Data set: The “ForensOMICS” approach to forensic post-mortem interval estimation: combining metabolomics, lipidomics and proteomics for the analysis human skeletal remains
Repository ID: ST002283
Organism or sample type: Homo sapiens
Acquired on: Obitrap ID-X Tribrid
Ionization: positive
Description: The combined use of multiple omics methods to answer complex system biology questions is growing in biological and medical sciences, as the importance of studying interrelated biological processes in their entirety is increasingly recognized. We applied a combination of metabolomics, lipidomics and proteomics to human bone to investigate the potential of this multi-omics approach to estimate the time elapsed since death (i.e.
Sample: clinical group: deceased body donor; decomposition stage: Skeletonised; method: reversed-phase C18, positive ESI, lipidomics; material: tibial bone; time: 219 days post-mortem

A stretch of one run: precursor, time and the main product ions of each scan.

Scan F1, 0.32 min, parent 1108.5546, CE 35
m/z (Th) = 1048.4271; 445.7123; 237.9264; 986.7297; 470.0479; 146.8249; 286.9085; 239.2357; 279.8893; 233.9599; 153.8241; 152.1239; 121.1253; 110.0158
relative abundance = 999; 889; 759; 749; 747; 741; 739; 706; 683; 653; 572; 531; 504; 443

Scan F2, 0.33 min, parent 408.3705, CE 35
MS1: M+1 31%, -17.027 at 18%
m/z (Th) = 195.1230; 89.0600; 225.2853; 343.9405; 349.2661; 219.1173; 220.7460; 94.1220; 113.9070; 145.1203; 252.0379; 67.0341
relative abundance = 999; 680; 376; 368; 364; 361; 343; 343; 330; 326; 323; 322

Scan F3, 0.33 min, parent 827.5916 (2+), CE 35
m/z (Th) = 173.4553; 173.4651; 1609.0891; 991.4836; 1097.4154; 1256.7277; 863.2792; 351.4802; 380.1531; 165.5021; 141.9436; 153.3249; 186.5913; 201.6798; 141.8315; 168.1617; 150.4733
relative abundance = 999; 956; 198; 197; 171; 153; 153; 150; 147; 141; 135; 128; 124; 122; 121; 114; 105

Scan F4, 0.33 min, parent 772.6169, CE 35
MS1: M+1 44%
m/z (Th) = 133.0859; 613.6406; 89.0597; 241.2164; 456.7292; 162.1065; 253.9318; 154.1635; 110.0688; 122.9506; 88.0877
relative abundance = 999; 839; 818; 725; 724; 706; 688; 624; 530; 504; 352

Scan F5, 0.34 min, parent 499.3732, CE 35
m/z (Th) = 89.0597; 164.9206; 294.8794; 362.8669; 241.2168; 133.0869; 191.1439; 422.9479; 219.2739; 317.6961; 103.0853; 70.0194
relative abundance = 999; 964; 963; 739; 556; 529; 528; 490; 453; 427; 422; 422

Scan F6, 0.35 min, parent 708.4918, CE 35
m/z (Th) = 708.5010; 495.2710; 663.4615; 607.3982; 439.2084; 551.3355; 133.0869; 383.1449; 89.0603; 327.0823; 192.0060; 528.0258; 202.9201; 414.1246; 233.1917; 407.7683; 469.4581; 92.9694
relative abundance = 999; 811; 618; 458; 368; 296; 237; 219; 155; 122; 120; 115; 114; 110; 106; 104; 98; 95

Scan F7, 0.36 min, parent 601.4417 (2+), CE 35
m/z (Th) = 173.4625; 133.0859; 177.1125; 309.1912; 883.5768; 339.9251; 799.8931; 845.3034; 260.3145; 465.2873; 238.8770; 178.3816; 252.0596; 262.9230; 182.1193; 287.0864; 185.8181; 188.1663; 160.6751; 118.7870; 113.2286
relative abundance = 999; 287; 172; 100; 95; 94; 93; 91; 90; 88; 88; 85; 85; 81; 78; 77; 73; 71; 71; 62; 60

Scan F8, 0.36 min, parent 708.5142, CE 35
m/z (Th) = 440.2120; 384.1491; 441.2146; 133.0871; 497.2793; 385.1521; 328.0840; 89.0604; 327.0810; 383.1461; 496.2731; 665.4702; 439.2082; 329.0873; 177.1138; 284.2840; 586.3492; 86.0089; 162.9055; 85.9403
relative abundance = 999; 951; 650; 552; 521; 493; 459; 443; 434; 421; 330; 292; 280; 251; 225; 195; 190; 184; 180; 165

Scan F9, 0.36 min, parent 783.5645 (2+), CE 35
m/z (Th) = 173.4645; 147.3624; 173.4555; 147.3530; 133.0862; 184.0739; 147.3432; 1168.6967; 701.6558; 227.1281; 308.3068; 147.3239; 209.3644; 718.6818; 365.8398; 238.7126; 210.5400; 264.7583; 147.3721; 166.8049; 259.9973; 147.3810; 133.4403; 133.4511
relative abundance = 999; 638; 599; 580; 544; 519; 304; 282; 261; 256; 244; 244; 236; 233; 226; 221; 212; 210; 207; 199; 195; 190; 172; 166

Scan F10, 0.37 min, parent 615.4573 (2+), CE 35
m/z (Th) = 173.4624; 133.0860; 1161.0771; 496.4971; 1025.1743; 496.5577; 882.8865; 493.0601; 376.0118; 337.1541; 312.2175; 112.2588
relative abundance = 999; 295; 188; 178; 174; 155; 151; 139; 138; 136; 130; 103

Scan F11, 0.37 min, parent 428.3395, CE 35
m/z (Th) = 89.0599; 164.9208; 175.9451; 361.2779; 161.9299; 233.1645; 213.0850; 401.1822; 86.0174
relative abundance = 999; 888; 734; 703; 632; 594; 579; 546; 501

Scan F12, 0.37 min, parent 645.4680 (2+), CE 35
m/z (Th) = 173.4585; 1248.0220; 647.4568; 610.6923; 490.2281; 133.0862; 229.0701; 310.8291; 239.6016; 283.9395; 193.8775; 191.8528; 131.6390; 126.3965; 115.7283; 128.6732; 122.0621; 118.7627; 116.4798
relative abundance = 999; 145; 131; 113; 89; 89; 88; 87; 83; 79; 68; 65; 62; 61; 59; 57; 56; 55; 54

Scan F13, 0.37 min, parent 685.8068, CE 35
m/z (Th) = 89.0597; 133.0863; 434.1697; 615.6672; 153.9973; 548.4520; 493.1378; 221.8953; 464.1837; 175.0394; 122.8770; 208.2463; 154.0772
relative abundance = 999; 509; 395; 366; 360; 352; 352; 351; 347; 326; 322; 318; 315

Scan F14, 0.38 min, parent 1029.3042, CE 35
m/z (Th) = 593.0960; 203.7914; 552.6738; 118.1045; 110.0699
relative abundance = 999; 879; 850; 627; 468

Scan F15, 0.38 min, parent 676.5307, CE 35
m/z (Th) = 572.9219; 89.0600; 636.8734; 173.1007; 167.8951
relative abundance = 999; 917; 819; 818; 731

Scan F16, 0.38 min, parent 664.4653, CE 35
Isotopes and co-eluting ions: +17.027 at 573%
m/z (Th) = 664.4683; 89.0598; 647.4398; 496.2733; 552.3320; 133.0861; 384.1453; 87.0441; 495.2686; 177.1120; 608.3991; 440.2080; 91.9216; 539.3467; 113.1083; 499.8527; 92.0325; 370.1210
relative abundance = 999; 356; 283; 244; 218; 186; 180; 175; 172; 168; 160; 159; 155; 130; 121; 120; 117; 115

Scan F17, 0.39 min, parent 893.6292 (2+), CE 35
m/z (Th) = 173.4577; 173.4672; 1495.5608; 1014.9922; 776.0195; 1318.9808; 293.2335; 481.4666; 197.0716; 302.2057; 240.8374; 159.5637
relative abundance = 999; 175; 115; 98; 96; 91; 91; 88; 83; 82; 81; 64

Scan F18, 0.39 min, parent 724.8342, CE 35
m/z (Th) = 89.0604; 133.0870; 177.1132; 689.6454; 162.1881
relative abundance = 999; 885; 384; 272; 216

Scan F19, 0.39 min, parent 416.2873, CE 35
m/z (Th) = 74.9082; 89.0598; 335.1050; 371.2281; 141.1036
relative abundance = 999; 945; 921; 846; 791

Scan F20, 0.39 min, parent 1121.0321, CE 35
m/z (Th) = 311.1156; 407.9409; 356.3967; 455.9578; 1020.2744; 598.7663; 123.0514
relative abundance = 999; 971; 839; 809; 804; 782; 571

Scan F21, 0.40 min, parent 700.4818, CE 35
m/z (Th) = 89.0604; 133.0871; 147.1876; 197.0994; 134.9753; 165.7917
relative abundance = 999; 670; 226; 218; 214; 211

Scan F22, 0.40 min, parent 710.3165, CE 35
m/z (Th) = 89.0604; 133.0868; 221.1405; 563.6039; 87.0445; 177.1130; 421.1480; 626.3928; 671.5008; 364.2362; 356.1955; 365.3149; 84.9638
relative abundance = 999; 619; 330; 319; 313; 308; 302; 286; 286; 265; 260; 258; 240

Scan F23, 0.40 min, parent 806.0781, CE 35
m/z (Th) = 133.0860; 600.9287; 89.0599; 378.2024; 339.8248; 270.7889; 194.9335; 152.0469; 152.1758; 131.0705; 161.0858; 147.1889; 141.1026
relative abundance = 999; 637; 506; 484; 419; 413; 401; 391; 366; 331; 330; 316; 308

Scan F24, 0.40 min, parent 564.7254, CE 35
m/z (Th) = 89.0597; 133.0861; 177.1125; 89.0625; 180.9200; 201.1306; 101.8686
relative abundance = 999; 985; 479; 395; 357; 354; 347

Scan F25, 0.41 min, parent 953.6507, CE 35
m/z (Th) = 376.4384; 703.8364; 325.0435; 508.3001; 699.7137; 608.2642; 723.3157; 178.1533; 133.0859; 127.0116
relative abundance = 999; 924; 922; 888; 841; 779; 749; 690; 631; 570

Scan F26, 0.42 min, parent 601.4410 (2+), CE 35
m/z (Th) = 173.4632; 133.0860; 173.4542; 417.2602; 1070.6715; 313.0502; 1019.2062; 346.4195; 918.5758; 279.2429; 227.4885; 480.6742; 197.5631; 303.6635; 173.6277; 147.0068; 184.6568; 152.5693; 135.0925; 111.5722; 132.8802
relative abundance = 999; 421; 225; 194; 112; 104; 101; 96; 95; 93; 91; 90; 88; 87; 86; 83; 79; 77; 77; 75; 59

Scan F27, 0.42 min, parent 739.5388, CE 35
m/z (Th) = 621.7120; 582.1652; 634.5807; 89.0598; 386.9626; 120.8544; 126.9197; 105.8586; 98.0338; 109.9181; 101.9021
relative abundance = 999; 833; 779; 740; 728; 591; 544; 481; 452; 439; 438

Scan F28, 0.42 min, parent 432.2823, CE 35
m/z (Th) = 164.9211; 133.0859; 385.4241; 89.0598; 222.0879; 175.8914
relative abundance = 999; 832; 776; 717; 649; 643

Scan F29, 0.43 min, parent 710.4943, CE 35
m/z (Th) = 89.0603; 87.0446; 133.0866; 87.9106; 683.4086; 334.8347; 343.8192; 402.1700; 166.0137; 626.2245; 522.7950; 432.0517; 531.4265; 93.0884; 523.3066; 119.9119
relative abundance = 999; 821; 751; 549; 549; 540; 524; 519; 501; 476; 472; 472; 448; 433; 432; 416

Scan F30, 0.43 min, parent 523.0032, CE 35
m/z (Th) = 89.0599; 333.8260; 306.8679; 81.0252; 453.5024; 333.8024; 133.0862; 325.0476; 280.2514; 244.2258; 85.0711; 146.9273; 100.0317; 102.1258
relative abundance = 999; 804; 779; 735; 728; 720; 719; 717; 708; 707; 699; 698; 635; 578

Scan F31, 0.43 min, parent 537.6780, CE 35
m/z (Th) = 89.0598; 229.0656; 331.1226; 277.7328; 141.1113; 456.5034; 246.7336; 260.9858; 238.7998; 105.0649
relative abundance = 999; 523; 474; 473; 454; 453; 441; 426; 414; 397

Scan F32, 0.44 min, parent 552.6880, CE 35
m/z (Th) = 89.0599; 196.1355; 193.9551; 228.2881; 531.9818; 124.0145
relative abundance = 999; 400; 392; 391; 377; 360

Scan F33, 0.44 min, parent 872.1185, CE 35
m/z (Th) = 552.8022; 426.8254; 481.0210; 559.2748; 350.6854; 421.1979; 553.0646; 269.0112; 456.0737; 424.2726; 310.0874; 137.0244; 122.9683; 109.0803; 104.1284
relative abundance = 999; 979; 926; 848; 832; 823; 781; 748; 738; 721; 701; 566; 529; 466; 449

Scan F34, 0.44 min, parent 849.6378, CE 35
m/z (Th) = 448.4081; 89.0599; 791.3803; 133.0861; 303.3026; 332.7063; 351.8909; 378.1731; 244.1208; 268.6990; 181.8959; 100.9955; 98.1107
relative abundance = 999; 939; 862; 828; 798; 798; 765; 745; 681; 671; 627; 464; 394

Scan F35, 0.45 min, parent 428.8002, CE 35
m/z (Th) = 173.4645; 173.4551; 164.9207; 340.8390; 278.4424; 304.5168; 85.7887; 314.8161; 245.5585; 74.1859; 119.6452
relative abundance = 999; 649; 371; 236; 207; 204; 202; 194; 192; 186; 165

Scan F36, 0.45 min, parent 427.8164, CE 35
m/z (Th) = 129.0546; 101.0598; 321.2364; 89.0599; 195.1724; 215.1868; 120.0324; 177.0051; 71.0854; 98.8995; 151.0757
relative abundance = 999; 738; 634; 599; 586; 579; 544; 507; 502; 498; 496

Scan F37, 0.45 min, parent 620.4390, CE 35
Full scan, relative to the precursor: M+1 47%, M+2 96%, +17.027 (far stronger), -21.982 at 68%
m/z (Th) = 620.4431; 89.0599; 603.4115; 133.0859; 233.1907; 277.2179; 491.2880; 271.0856; 418.2751; 613.5772; 251.9620; 282.0197; 407.0721; 87.9917; 528.6243; 123.1274; 442.0522
relative abundance = 999; 283; 194; 175; 168; 154; 150; 110; 107; 105; 100; 99; 96; 94; 94; 93; 92

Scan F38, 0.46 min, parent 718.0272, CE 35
m/z (Th) = 133.0871; 89.0604; 455.9939; 382.3211; 610.5249; 87.0448; 693.7686
relative abundance = 999; 984; 214; 205; 200; 185; 169

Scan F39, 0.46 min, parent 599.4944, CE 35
m/z (Th) = 89.0597; 133.0862; 599.4982; 251.2181; 385.2076; 92.9113; 177.1125
relative abundance = 999; 951; 814; 432; 389; 388; 348

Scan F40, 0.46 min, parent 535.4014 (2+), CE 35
m/z (Th) = 173.4616; 133.0860; 177.1125; 221.1387; 541.2833; 364.2924; 385.4106; 362.9339; 177.3916; 147.8615; 147.8546; 112.1160; 156.8946
relative abundance = 999; 513; 259; 148; 133; 117; 98; 97; 92; 92; 89; 73; 72

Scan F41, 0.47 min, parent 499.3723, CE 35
m/z (Th) = 362.8669; 89.0597; 294.8792; 133.0864; 164.9212; 113.8722; 179.8991; 298.8223
relative abundance = 999; 832; 671; 623; 583; 474; 445; 405

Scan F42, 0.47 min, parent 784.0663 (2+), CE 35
m/z (Th) = 173.4628; 173.4535; 846.1848; 956.4252; 735.4226; 209.6235; 243.2978; 177.0890; 139.0972; 178.5693
relative abundance = 999; 304; 220; 220; 193; 189; 174; 163; 149; 145

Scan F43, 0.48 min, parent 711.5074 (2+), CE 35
m/z (Th) = 173.4608; 147.3611; 147.3512; 147.3714; 147.3418; 1334.6259; 378.0137; 795.6064; 967.8809; 1276.9409; 691.4019; 445.2786; 1053.5706; 287.2717; 279.2697; 253.0938; 186.6197; 133.0863; 160.1539; 189.3832; 203.2544; 130.1672; 128.5478; 152.4971; 147.3784
relative abundance = 999; 392; 243; 189; 172; 171; 150; 148; 147; 143; 141; 140; 135; 133; 133; 131; 124; 121; 121; 112; 110; 101; 91; 90; 88

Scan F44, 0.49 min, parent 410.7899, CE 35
m/z (Th) = 195.1230; 89.0598; 82.9446; 318.2894; 190.9417; 208.9204; 170.9216
relative abundance = 999; 815; 791; 745; 731; 724; 714

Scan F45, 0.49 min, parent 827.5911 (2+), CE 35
m/z (Th) = 173.4606; 976.4014; 613.3913; 486.4719; 1184.2330; 1503.6953; 166.7354; 246.2253; 190.3646; 216.7571; 263.7096; 208.8238; 185.1374; 241.6765; 190.3423; 194.7119; 138.4495; 186.2251; 141.8332; 141.6722
relative abundance = 999; 84; 82; 78; 77; 73; 67; 64; 63; 62; 60; 59; 59; 59; 56; 55; 52; 52; 50; 49

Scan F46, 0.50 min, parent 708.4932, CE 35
m/z (Th) = 663.4595; 708.5012; 495.2727; 607.3953; 439.2069; 383.1427; 551.3334; 133.0870; 89.0602; 327.0808; 227.2029; 371.1215; 399.4298; 299.2381; 461.7668; 137.9420; 174.9435; 521.6412; 124.1280; 463.8464
relative abundance = 999; 991; 670; 492; 489; 357; 332; 251; 230; 226; 202; 183; 183; 182; 181; 171; 171; 166; 166; 162

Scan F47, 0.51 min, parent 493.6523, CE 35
m/z (Th) = 89.0598; 133.0865; 81.9443; 416.3227; 345.3494
relative abundance = 999; 804; 629; 574; 544

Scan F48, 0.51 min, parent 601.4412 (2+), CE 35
m/z (Th) = 173.4578; 133.0862; 416.2594; 177.1120; 917.1846; 574.3032; 585.4483; 286.7754; 222.9777; 282.7202; 357.3815; 752.6364; 331.3435; 178.1158; 202.4763; 118.8437; 134.0892; 161.7420; 136.0858; 164.9914; 129.2571; 138.3173; 115.4116
relative abundance = 999; 367; 191; 158; 147; 145; 139; 133; 132; 128; 124; 124; 121; 119; 106; 98; 92; 90; 87; 85; 83; 82; 67

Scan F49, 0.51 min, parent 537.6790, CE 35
m/z (Th) = 465.1556; 133.0861; 399.3966; 307.8580; 89.0596
relative abundance = 999; 969; 876; 856; 854

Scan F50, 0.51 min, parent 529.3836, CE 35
m/z (Th) = 89.0599; 133.0859; 291.9294; 337.8305; 454.2021; 81.0669; 463.9379; 122.1084; 245.7816
relative abundance = 999; 402; 355; 349; 325; 312; 299; 272; 270

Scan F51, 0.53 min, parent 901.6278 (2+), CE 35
m/z (Th) = 173.4648; 173.4552; 1289.5470; 1311.2278; 340.0985; 625.0334; 289.4351; 805.9764; 974.3171; 497.8465; 601.4183; 446.5730; 152.4742; 295.5300; 220.7162; 205.8680
relative abundance = 999; 866; 195; 190; 189; 187; 184; 183; 176; 174; 170; 164; 158; 144; 135; 132
